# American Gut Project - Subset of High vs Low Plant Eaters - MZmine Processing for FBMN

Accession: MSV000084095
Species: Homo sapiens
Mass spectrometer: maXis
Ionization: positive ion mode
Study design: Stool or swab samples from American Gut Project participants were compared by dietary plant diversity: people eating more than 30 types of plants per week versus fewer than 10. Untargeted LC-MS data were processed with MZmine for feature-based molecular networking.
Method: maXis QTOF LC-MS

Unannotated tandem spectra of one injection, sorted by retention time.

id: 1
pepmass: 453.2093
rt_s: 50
Product m/z  RA
95.0876  2
187.0301  2
193.0262  2
217.9862  3
277.0814  2
314.9961  2
315.9111  2
323.2259  2
324.1741  2
337.0931  2
337.3502  3
355.7990  3
357.9860  2
359.2519  4
365.1567  3
382.8849  2
384.6995  2
393.2146  4
417.4825  3
451.1282  3
451.2169  56
453.2105  100
$$$$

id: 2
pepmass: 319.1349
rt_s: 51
Product m/z  RA
89.0580  7
90.0599  5
95.0852  4
102.0697  6
111.1149  4
124.0798  5
133.0872  20
134.9734  5
153.0464  4
170.9126  4
203.1794  4
228.9505  4
236.0711  5
237.9764  4
239.1406  4
244.0125  5
257.1470  5
260.1731  4
262.1306  4
285.9030  4
307.2801  6
319.1347  100
$$$$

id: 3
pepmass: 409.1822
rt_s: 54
Product m/z  RA
134.0862  12
151.9928  10
153.0079  10
164.1515  15
202.1482  10
235.1209  16
253.8840  16
321.1170  12
321.2062  11
334.2547  15
339.2241  44
340.2255  13
341.2370  26
349.1825  31
350.2398  14
357.2317  17
359.2419  39
365.1376  17
369.1119  17
406.7269  17
407.1867  86
409.1831  100
$$$$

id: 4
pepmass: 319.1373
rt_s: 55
Product m/z  RA
131.0607  7
146.9059  6
155.1000  7
163.1431  7
186.0865  9
198.8554  6
204.1174  6
207.0583  5
222.1381  8
226.8601  5
228.0374  9
234.9999  6
241.9097  8
251.0100  8
255.1133  9
258.0405  6
261.1337  7
272.9164  7
276.9824  6
284.1844  7
317.1761  6
319.1334  100
$$$$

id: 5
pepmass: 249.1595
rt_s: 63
Product m/z  RA
93.0690  10
97.0675  12
114.9449  9
136.0723  100
167.0006  13
203.9389  5
208.0321  8
216.9378  12
225.0380  10
$$$$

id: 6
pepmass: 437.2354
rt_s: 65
Product m/z  RA
135.0806  6
142.9574  6
179.0493  6
181.0663  6
182.0005  5
196.9676  7
201.9429  5
227.0033  9
264.9986  7
293.0824  6
297.1177  5
310.1546  6
311.0002  5
319.1978  8
323.0249  7
323.2557  7
347.1892  17
349.2229  6
361.2716  6
377.8241  6
396.1508  7
437.2367  100
$$$$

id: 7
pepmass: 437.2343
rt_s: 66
Product m/z  RA
90.9447  5
125.9925  5
145.9838  4
169.0025  4
173.0089  4
177.1580  12
181.1011  4
191.0333  4
191.0614  5
197.9151  6
199.0480  5
214.8869  6
281.1119  4
284.2657  5
297.7895  7
303.2113  5
323.2185  6
379.2101  7
396.9199  4
421.1974  5
435.2602  6
437.2356  100
$$$$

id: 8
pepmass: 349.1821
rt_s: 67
Product m/z  RA
154.9654  3
169.1254  3
170.0375  3
197.9645  3
201.0772  4
212.9702  4
227.2065  11
235.0939  3
237.1134  2
244.7421  2
244.9724  2
250.2216  2
264.0046  2
271.1930  3
291.1219  3
292.8466  4
329.0270  2
339.0448  3
341.2609  3
347.1656  3
347.1904  2
349.1822  100
$$$$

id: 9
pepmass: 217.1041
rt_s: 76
Product m/z  RA
84.9493  13
84.9638  19
88.9482  5
90.9407  11
93.0684  19
97.9913  12
123.0384  14
151.9372  11
152.9967  6
155.0031  20
161.1006  18
169.0292  12
169.9531  12
195.0023  11
199.1417  8
217.1060  100
$$$$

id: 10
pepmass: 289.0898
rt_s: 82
Product m/z  RA
81.0681  15
113.0595  7
128.1466  7
132.9705  6
149.1327  6
152.1343  7
158.9401  6
173.1207  6
184.9908  7
211.0430  7
214.9822  6
227.1871  9
231.0847  7
234.9558  7
238.8827  7
245.9695  6
269.9367  6
280.9148  5
283.0836  7
287.1208  7
287.1561  8
289.0865  100
$$$$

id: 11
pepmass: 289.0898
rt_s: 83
Product m/z  RA
116.0714  14
116.9916  12
135.0190  8
140.0669  10
162.9875  7
168.9245  8
177.0543  10
190.8657  6
208.9605  15
211.8606  7
224.9665  5
227.1938  14
231.0861  5
243.0746  8
243.1466  15
244.0993  8
265.9091  10
268.9625  9
282.8852  13
289.0874  100
$$$$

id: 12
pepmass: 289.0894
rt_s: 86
Product m/z  RA
91.0518  3
113.0513  3
128.0619  3
131.9749  3
134.0407  3
141.0705  3
148.9968  3
165.9795  3
177.0183  3
191.9422  3
206.9765  3
209.9854  3
243.1485  2
246.9046  2
250.9511  3
264.1137  3
264.9084  3
265.1092  3
270.1545  4
271.9145  3
287.1504  4
289.0896  100
$$$$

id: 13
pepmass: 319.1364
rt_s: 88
Product m/z  RA
75.0436  11
128.0727  11
145.0157  17
180.9110  11
183.0119  9
189.1451  12
190.9693  10
217.0748  5
225.1080  14
243.9809  5
248.9001  15
255.2202  10
274.0429  10
278.2140  10
301.0566  12
303.1396  14
306.9111  12
317.1145  15
317.2140  13
319.1348  100
$$$$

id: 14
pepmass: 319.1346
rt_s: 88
Product m/z  RA
90.9757  11
111.0823  6
131.9289  10
144.9068  9
169.1216  7
180.9925  6
208.0649  6
210.9191  8
219.9883  7
225.1303  7
233.0776  8
242.1364  9
257.1628  7
266.9290  10
267.1988  8
275.9221  8
281.0526  13
284.1206  6
290.9760  6
301.1687  6
312.8623  8
319.1348  100
$$$$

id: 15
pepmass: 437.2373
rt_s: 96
Product m/z  RA
81.0701  8
84.9603  9
135.1182  6
155.0166  7
174.9762  6
199.1732  6
201.0476  6
225.9065  6
236.8294  5
237.1781  5
257.8344  10
262.0437  9
263.9857  6
282.0764  5
309.0450  6
331.2106  5
339.2207  7
359.9126  7
386.7098  5
398.2848  11
414.8989  6
437.2344  100
$$$$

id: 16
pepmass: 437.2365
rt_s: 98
Product m/z  RA
157.9749  8
158.9817  6
174.9830  9
185.0438  8
254.9259  7
269.0751  7
282.0919  7
339.2133  19
339.9859  7
344.0212  8
350.1870  7
353.1975  7
363.1972  6
370.2030  8
372.1938  6
372.7874  6
372.8499  11
374.8993  7
384.3359  9
407.0185  7
435.2652  6
437.2363  100
$$$$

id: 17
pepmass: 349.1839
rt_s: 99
Product m/z  RA
119.0848  3
163.9690  3
182.0605  3
188.0175  4
199.1763  2
200.8971  4
207.0525  3
207.9036  2
208.8925  1
226.0801  2
227.1943  3
257.2428  3
275.1109  4
282.7088  2
283.0285  3
288.9631  2
308.1047  3
324.8723  3
343.1980  2
347.1634  3
349.1856  100
$$$$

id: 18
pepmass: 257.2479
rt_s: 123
Product m/z  RA
83.0513  28
83.0867  49
99.0435  26
142.9392  35
154.1297  26
160.9736  21
164.1080  27
167.1423  30
170.9592  22
171.0173  37
193.1408  29
197.1169  24
205.1885  24
209.9868  37
230.2569  25
233.1347  29
233.9797  31
237.2258  22
239.1496  93
247.0883  21
252.9484  46
257.2460  100
$$$$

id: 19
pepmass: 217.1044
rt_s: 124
Product m/z  RA
84.0886  10
108.0525  7
164.0830  11
165.0092  11
171.0929  10
183.0198  6
194.0989  14
194.9381  8
197.1179  17
198.1849  14
210.9984  9
215.0835  10
217.1046  100
$$$$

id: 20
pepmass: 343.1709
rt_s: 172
Product m/z  RA
80.0468  3
83.0479  5
86.0583  4
111.0451  4
141.1347  5
147.0773  4
152.0957  4
179.1365  4
184.0835  5
193.1585  5
228.9669  3
237.0577  3
273.1946  4
278.3466  4
283.1503  4
283.2717  3
314.1816  4
318.0403  3
323.1266  5
325.1776  5
341.1487  8
343.1734  100
$$$$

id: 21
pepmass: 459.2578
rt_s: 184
Product m/z  RA
88.0459  4
89.0576  16
124.0798  3
127.0398  3
133.0859  8
145.0977  4
161.0977  3
173.0780  4
199.1326  11
200.1285  3
235.0786  3
259.2577  3
273.1431  3
303.1906  5
339.1396  3
377.2075  3
389.0956  4
440.3167  3
456.2661  4
457.2521  7
457.2838  6
459.2578  100
$$$$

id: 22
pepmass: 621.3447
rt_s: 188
Product m/z  RA
89.0585  12
102.0685  3
124.0803  4
129.0681  2
131.0706  2
133.0839  6
134.0932  3
155.0889  3
171.0606  2
175.0953  2
177.1127  4
225.1757  2
229.1355  3
235.1343  2
288.1360  2
363.2509  2
419.2150  3
435.2169  3
478.1606  2
481.2598  3
619.2449  5
621.3448  100
$$$$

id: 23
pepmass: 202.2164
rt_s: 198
Product m/z  RA
99.1184  2
121.1059  2
127.1454  1
156.1726  2
174.1865  16
174.8127  1
177.9565  1
181.0373  1
184.1671  7
184.2084  6
185.2036  1
187.0824  1
202.2169  100
$$$$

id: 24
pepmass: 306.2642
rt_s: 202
Product m/z  RA
85.0967  15
88.0730  9
92.0550  10
93.0684  12
104.0688  11
123.1174  18
145.0426  9
149.0976  42
166.1156  10
176.0547  10
185.1255  11
187.1427  11
193.1278  9
214.2153  37
215.2306  9
225.0430  10
227.1291  18
244.2353  10
258.2414  23
304.1319  11
304.2916  13
306.2662  100
$$$$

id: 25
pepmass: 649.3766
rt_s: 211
Product m/z  RA
89.0586  3
109.0964  2
121.1022  2
133.0845  3
155.0875  1
171.1526  1
175.1218  1
185.1304  2
227.1854  2
262.1361  2
287.1636  1
347.1916  3
408.2222  2
408.2494  1
436.2266  2
507.2701  2
555.3581  2
591.3761  2
646.3438  2
647.2771  4
647.3594  3
649.3759  100
$$$$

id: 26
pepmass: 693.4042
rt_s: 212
Product m/z  RA
80.0530  2
83.0848  2
133.0850  4
145.0078  2
145.1037  2
155.0991  4
169.1254  3
175.0954  3
176.1019  3
243.1172  2
252.1390  2
304.2232  2
327.2167  2
331.1858  2
481.2233  2
562.6163  2
645.2950  2
653.7325  2
689.9094  2
690.4275  3
691.4368  3
693.4017  100
$$$$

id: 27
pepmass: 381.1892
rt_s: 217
Product m/z  RA
79.0519  6
85.1024  4
87.0603  4
121.0990  8
138.1335  4
171.1391  14
179.1455  5
189.1693  6
240.1711  4
256.2059  4
258.2260  4
259.1322  5
260.0060  5
261.1413  5
261.1924  4
279.1179  4
317.1130  5
321.1635  24
361.2822  5
379.1713  9
379.2856  5
381.1895  100
$$$$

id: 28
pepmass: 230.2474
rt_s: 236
Product m/z  RA
101.0071  1
111.0809  2
184.1690  1
184.2058  2
195.1420  1
202.2148  16
204.0243  1
211.8013  1
212.2009  7
212.2332  3
226.7856  1
230.2483  100
$$$$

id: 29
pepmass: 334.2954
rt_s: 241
Product m/z  RA
83.0473  4
88.0743  11
89.0552  3
95.0816  2
106.0407  2
132.1007  4
133.1032  2
146.0982  2
162.1102  3
163.0085  3
172.1444  3
191.1430  3
214.2169  2
227.2020  3
242.2479  36
243.2542  6
282.6924  3
286.2731  15
287.2870  5
288.2783  5
332.3201  2
334.2964  100
$$$$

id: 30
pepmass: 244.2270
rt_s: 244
Product m/z  RA
85.1022  2
87.0414  2
104.0694  1
123.1179  2
125.0932  2
133.1001  1
147.1037  1
156.8943  1
162.0029  2
167.0779  2
183.1147  2
183.1434  3
184.2073  11
185.2066  4
202.2170  100
203.2217  3
210.0916  2
212.0327  1
212.0656  3
225.1364  2
226.2141  12
244.2274  92
$$$$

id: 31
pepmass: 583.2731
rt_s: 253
Product m/z  RA
87.0425  3
89.0591  3
93.0690  3
119.0856  4
121.1000  3
129.0719  3
131.0826  5
133.0824  4
133.1002  3
159.1154  2
171.1378  14
201.1639  5
341.2058  3
343.1866  5
401.2274  2
461.2567  4
521.2703  9
522.2722  3
523.2502  8
524.2580  2
581.2911  90
583.2715  100
$$$$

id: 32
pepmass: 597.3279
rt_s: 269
Product m/z  RA
89.0577  1
95.0492  1
133.0844  2
133.1027  1
199.1694  14
221.1364  1
222.0816  1
268.1063  1
294.1910  2
327.1985  1
417.2636  1
517.3716  100
517.5071  1
518.3768  21
519.3721  6
537.2847  1
593.8446  1
594.2424  1
594.3773  2
594.9728  1
595.3049  8
597.3204  5
$$$$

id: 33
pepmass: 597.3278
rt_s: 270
Product m/z  RA
89.0604  5
95.0864  5
109.1012  2
123.1168  3
133.0846  4
133.1000  2
171.1355  2
177.1129  2
199.1060  2
199.1693  6
257.1691  3
415.2235  2
496.3915  3
497.3975  2
514.4291  2
517.3688  100
518.3737  26
519.3750  3
583.3672  2
595.2729  8
595.3035  11
597.3318  5
$$$$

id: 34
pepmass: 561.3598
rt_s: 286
Product m/z  RA
89.0587  4
91.0552  1
133.0874  2
136.1176  1
161.1246  1
195.1326  1
203.1798  3
205.1651  1
213.1898  2
243.2114  1
259.2163  1
276.1651  1
441.2786  1
502.2299  1
512.3298  5
512.8301  6
558.2700  1
558.3699  11
559.3284  2
559.3806  5
559.8168  1
561.3608  100
$$$$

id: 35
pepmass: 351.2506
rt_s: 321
Product m/z  RA
89.0608  1
100.9796  1
109.1010  1
123.0793  1
138.0671  1
153.0087  1
165.0229  2
178.1659  1
179.1415  3
193.1547  1
199.1296  1
199.1669  2
223.0116  1
227.1258  1
227.2077  3
230.1332  1
241.1154  1
291.2262  1
292.1931  1
349.1804  3
349.2736  11
351.2519  100
$$$$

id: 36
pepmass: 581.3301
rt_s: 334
Product m/z  RA
87.0428  1
89.0595  3
107.0855  2
109.1011  1
119.0838  1
123.1154  1
133.0850  4
145.1023  1
177.1100  1
205.1082  2
227.2004  100
228.2038  13
229.2000  1
325.2691  1
341.2428  2
401.2726  3
461.2867  5
521.3077  4
579.3488  7
581.3309  52
$$$$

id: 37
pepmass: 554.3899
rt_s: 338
Product m/z  RA
81.0676  1
89.0589  2
93.0700  1
95.0845  1
119.0840  1
133.0855  4
177.1098  1
189.1643  1
205.1026  2
227.2005  100
228.2030  14
229.2067  1
257.2277  3
271.2228  1
275.1069  1
317.2858  1
509.3708  2
513.3373  2
537.3458  2
551.3174  5
552.3289  2
554.3909  11
$$$$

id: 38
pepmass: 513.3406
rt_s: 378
Product m/z  RA
89.0589  3
117.0900  3
123.0800  1
127.0358  2
137.0581  2
142.0260  3
142.9359  4
145.0474  1
160.9500  2
171.1375  2
175.1293  2
221.1543  2
238.1441  2
255.2248  3
283.0780  2
288.1805  1
291.2299  1
317.2728  2
333.2762  2
369.2289  2
511.3064  2
513.3402  100
$$$$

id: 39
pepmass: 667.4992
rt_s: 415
Product m/z  RA
89.0591  7
133.0848  10
134.0901  1
177.1101  3
221.1387  2
283.2629  10
297.2786  100
298.2820  19
309.2752  1
311.2899  2
341.3064  2
485.3600  2
486.3643  1
545.3855  2
605.4053  1
664.4285  1
665.4230  14
665.5287  3
667.4993  1
$$$$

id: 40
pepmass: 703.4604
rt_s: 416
Product m/z  RA
89.0582  1
133.0864  1
177.1105  1
184.0721  3
227.1993  1
283.2625  3
284.2653  3
285.2674  1
311.2942  1
341.3227  1
401.3395  1
447.2209  1
563.5052  1
657.4510  1
683.5297  1
699.4664  1
699.9773  1
700.4743  2
700.5538  1
700.9319  1
701.4818  10
703.4595  100
$$$$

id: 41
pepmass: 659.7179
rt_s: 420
Product m/z  RA
89.0977  1
109.1465  1
133.1427  1
403.3640  1
613.6867  1
655.7505  1
656.7323  3
656.8068  1
657.7382  22
659.7189  100
$$$$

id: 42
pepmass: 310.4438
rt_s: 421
Product m/z  RA
81.1035  100
83.0853  34
86.0942  35
93.1082  20
95.1232  24
97.1028  28
100.1166  18
107.1333  41
109.1469  49
111.1287  31
114.1357  26
121.1521  33
122.1566  37
125.1515  42
127.8580  22
128.1606  62
135.1770  53
139.1705  18
149.1950  82
153.1957  41
173.2151  23
274.2846  23
$$$$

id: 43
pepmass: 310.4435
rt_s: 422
Product m/z  RA
83.0834  66
83.1200  95
86.0980  35
88.1190  19
89.0979  25
93.1084  20
95.1246  58
96.1225  21
97.1057  40
100.1196  44
109.1471  33
113.1451  25
114.1377  71
125.1497  47
126.1527  50
128.1599  46
135.1763  43
149.1980  40
156.2056  100
157.2036  19
191.2255  25
239.8099  28
$$$$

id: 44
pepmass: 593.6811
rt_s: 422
Product m/z  RA
81.1038  13
83.1189  24
87.0799  22
89.0976  74
95.1249  44
103.0829  19
107.1343  20
117.1208  13
127.1307  12
133.1430  85
134.1467  20
177.1907  50
221.2290  18
269.2659  15
409.8687  12
424.4693  14
532.6070  16
590.6212  100
591.1183  43
591.6345  41
591.7029  12
592.1147  20
$$$$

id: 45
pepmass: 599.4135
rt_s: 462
Product m/z  RA
115.1089  1
117.0927  1
133.0854  1
173.1549  1
227.1989  2
312.2967  1
315.1423  1
554.4066  1
579.4829  1
597.4349  8
597.5219  1
599.4136  100
$$$$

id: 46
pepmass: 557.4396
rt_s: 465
Product m/z  RA
81.0698  1
95.0834  1
117.0936  1
123.1111  1
133.0973  1
171.1340  1
185.1230  1
227.2004  1
228.2032  1
311.2904  1
322.3225  1
554.4190  1
555.3860  40
557.4390  100
$$$$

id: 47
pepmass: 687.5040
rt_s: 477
Product m/z  RA
227.2021  2
311.2975  1
339.3297  1
340.3309  2
685.4893  92
687.5032  100
$$$$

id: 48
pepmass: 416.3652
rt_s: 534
Product m/z  RA
85.1003  2
95.0844  2
107.0871  2
122.0721  5
123.0783  5
124.0835  2
135.0811  4
137.0588  2
145.1014  2
150.0674  17
151.0751  100
152.0794  11
163.0734  3
163.1102  3
165.0884  3
176.0824  1
177.0899  8
190.0997  2
191.1074  17
192.1124  2
205.1222  7
416.3649  94
$$$$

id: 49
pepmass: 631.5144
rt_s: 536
Product m/z  RA
95.0851  1
199.1706  2
227.2006  100
228.2042  13
229.2079  1
255.2318  98
256.2357  13
257.2390  1
283.2631  2
$$$$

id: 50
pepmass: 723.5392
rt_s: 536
Product m/z  RA
89.0592  1
117.0915  1
171.1387  3
173.1538  1
175.1324  1
184.0687  1
199.1682  5
200.1711  1
227.2006  17
228.2045  7
255.2319  18
256.2359  8
283.2632  2
284.2672  1
309.2812  1
311.2971  4
312.2975  2
441.2820  1
720.4797  1
720.5980  15
721.6046  7
723.5396  100
$$$$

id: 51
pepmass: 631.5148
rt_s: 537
Product m/z  RA
85.1009  1
199.1698  4
227.2006  98
228.2041  12
255.2319  100
256.2356  15
257.2380  1
283.2627  3
$$$$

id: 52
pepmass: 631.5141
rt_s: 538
Product m/z  RA
171.1372  1
199.1686  16
200.1720  2
227.1998  100
228.2032  12
229.2053  2
255.2311  98
256.2350  15
257.2374  2
283.2620  18
284.2647  3
311.2947  2
$$$$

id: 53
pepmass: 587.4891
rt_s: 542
Product m/z  RA
95.0848  1
199.1681  5
200.1734  1
227.2006  97
228.2045  14
255.2324  100
256.2358  14
257.2362  1
283.2634  6
284.2665  1
$$$$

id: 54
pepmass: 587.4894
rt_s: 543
Product m/z  RA
85.0984  1
171.1395  2
199.1694  10
227.2007  94
228.2042  11
255.2318  100
256.2354  18
257.2399  2
283.2641  12
284.2636  1
$$$$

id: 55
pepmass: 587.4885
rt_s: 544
Product m/z  RA
95.0857  2
109.1003  2
117.0899  2
171.1368  8
199.1694  19
200.1706  2
227.2001  92
228.2051  8
250.0665  3
255.2315  100
256.2346  20
282.1511  2
283.2639  19
284.2727  3
306.1288  3
311.2935  7
362.1901  10
418.2506  9
419.2512  3
474.3087  9
530.3776  7
531.3794  3
$$$$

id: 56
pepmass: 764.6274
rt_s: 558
Product m/z  RA
95.0848  1
177.1092  1
199.1696  11
200.1735  3
227.2012  100
228.2048  12
229.2070  1
255.2327  40
256.2370  8
271.2258  1
283.2646  96
284.2680  22
285.2736  1
311.2955  10
312.2930  3
371.3095  1
513.3423  2
541.3815  1
569.4065  3
764.6268  55
$$$$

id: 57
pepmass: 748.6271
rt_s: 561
Product m/z  RA
85.0991  1
108.0783  1
117.0873  2
199.1689  7
205.1987  1
227.2010  64
228.2025  10
254.3033  2
255.1343  1
255.2301  41
256.2330  7
283.2639  72
284.2659  8
300.0335  2
309.2772  6
311.2940  4
340.2217  2
675.8686  1
745.1491  1
745.5026  2
746.6148  1
748.6272  100
$$$$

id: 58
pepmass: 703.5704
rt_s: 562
Product m/z  RA
85.1010  3
89.0556  1
95.0850  2
97.0996  2
133.0994  1
145.0993  1
146.9756  1
151.1563  1
161.1333  1
188.1029  1
199.1684  16
227.2003  96
228.2043  16
229.2042  1
255.2320  41
256.2358  7
271.2209  1
282.2968  1
283.2634  100
284.2660  20
311.2946  13
312.2959  5
$$$$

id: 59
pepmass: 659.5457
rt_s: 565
Product m/z  RA
145.0990  1
166.1682  1
193.2075  1
199.1670  3
227.2004  100
228.2056  17
229.2084  2
255.2316  79
256.2359  19
283.2637  100
284.2682  15
285.2745  2
311.2903  3
312.2435  1
657.3707  2
$$$$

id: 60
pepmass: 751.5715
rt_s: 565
Product m/z  RA
89.0572  2
97.1001  1
98.9840  1
199.1637  3
207.1366  2
227.2014  5
228.2021  1
244.1656  1
255.2332  6
284.2703  5
309.2758  1
310.2865  2
316.3008  2
511.5063  1
731.5208  1
747.4984  2
747.5541  1
748.5233  5
748.6259  10
749.5385  2
749.6385  4
751.5709  100
$$$$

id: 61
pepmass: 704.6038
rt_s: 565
Product m/z  RA
133.0849  6
147.0785  7
170.1166  7
177.1346  5
187.1466  8
190.1205  6
215.1035  8
227.2002  77
228.1964  10
255.2302  74
283.2334  6
283.2646  97
284.2692  12
309.2845  20
311.2885  6
312.2964  13
313.2853  8
322.1575  9
528.3748  7
602.5650  6
701.4818  5
704.6027  100
$$$$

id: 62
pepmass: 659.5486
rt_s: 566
Product m/z  RA
85.1042  1
95.0877  2
123.0480  1
199.1655  1
201.0527  1
227.2007  92
228.1636  1
228.2033  16
255.2322  69
256.2378  9
283.2630  100
284.2664  15
285.2627  3
311.2925  4
331.3434  1
657.3819  1
$$$$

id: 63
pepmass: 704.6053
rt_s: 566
Product m/z  RA
79.0658  8
86.0965  6
121.1021  6
227.2005  100
228.2052  25
234.1728  6
245.1161  6
255.2309  9
256.2345  6
283.2636  65
284.2646  19
299.0580  7
309.2781  22
310.2815  8
311.2958  6
317.3039  7
700.5432  6
701.3726  6
701.4924  6
702.3879  8
702.5089  6
704.6075  86
$$$$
